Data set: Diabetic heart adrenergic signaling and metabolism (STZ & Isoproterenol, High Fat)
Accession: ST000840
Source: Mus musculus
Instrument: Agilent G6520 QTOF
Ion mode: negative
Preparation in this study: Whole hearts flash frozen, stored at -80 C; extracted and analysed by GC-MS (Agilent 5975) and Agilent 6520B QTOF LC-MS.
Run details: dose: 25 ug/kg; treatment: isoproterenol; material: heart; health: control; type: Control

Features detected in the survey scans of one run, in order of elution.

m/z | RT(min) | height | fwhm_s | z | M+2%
293.878 | 23.66 | 1.1e3 | 83 | - | -
318.872 | 23.66 | 1.0e3 | 80 | - | -
310.889 | 23.68 | 2.4e3 | 84 | - | -
176.911 | 23.68 | 9.3e2 | 9 | - | -
335.888 | 23.73 | 1.6e3 | 57 | - | -
330.847 | 23.73 | 7.7e2 | 12 | - | -
194.925 | 23.76 | 1.6e3 | 4 | - | -
233.032 | 23.76 | 8.4e2 | 11 | - | -
294.879 | 23.78 | 1.1e3 | 6 | - | -
280.224 | 23.78 | 7.9e2 | 118 | - | -
366.873 | 23.81 | 1.2e3 | 73 | - | -
283.251 | 23.83 | 1.5e3 | 69 | - | -
156.938 | 23.83 | 1.2e3 | 19 | - | -
314.890 | 23.83 | 9.8e2 | 72 | - | -
287.900 | 23.88 | 1.4e3 | 27 | - | -
580.023 | 23.90 | 8.7e2 | 37 | - | -
330.900 | 23.90 | 8.4e2 | 7 | - | -
176.036 | 23.91 | 8.7e2 | 49 | - | -
188.930 | 23.91 | 8.7e2 | 8 | - | -
174.946 | 23.93 | 1.8e3 | 96 | - | -
230.905 | 23.95 | 9.3e2 | 7 | - | -
111.002 | 24.01 | 1.7e3 | 24 | - | -
450.936 | 24.03 | 1.1e3 | 14 | - | -
272.871 | 24.05 | 2.5e3 | 231 | - | -
450.930 | 24.05 | 1.3e3 | 28 | - | -
373.957 | 24.05 | 9.8e2 | 28 | - | -
352.847 | 24.05 | 8.8e2 | 5 | - | -
475.822 | 24.05 | 7.8e2 | 18 | - | -
194.896 | 24.06 | 2.9e3 | 10 | - | -
294.981 | 24.06 | 2.0e3 | 23 | - | -
504.980 | 24.06 | 8.7e2 | 7 | - | -
262.994 | 24.08 | 3.7e3 | 24 | 1 | -
306.063 | 24.08 | 3.3e3 | 64 | 1 | -
525.959 | 24.08 | 1.5e3 | 12 | - | -
456.815 | 24.08 | 1.3e3 | 16 | - | -
505.953 | 24.08 | 1.3e3 | 14 | - | -
529.971 | 24.08 | 1.0e3 | 14 | - | -
398.846 | 24.08 | 9.9e2 | 104 | - | -
380.887 | 24.08 | 8.2e2 | 22 | - | -
407.996 | 24.10 | 1.9e3 | 13 | - | -
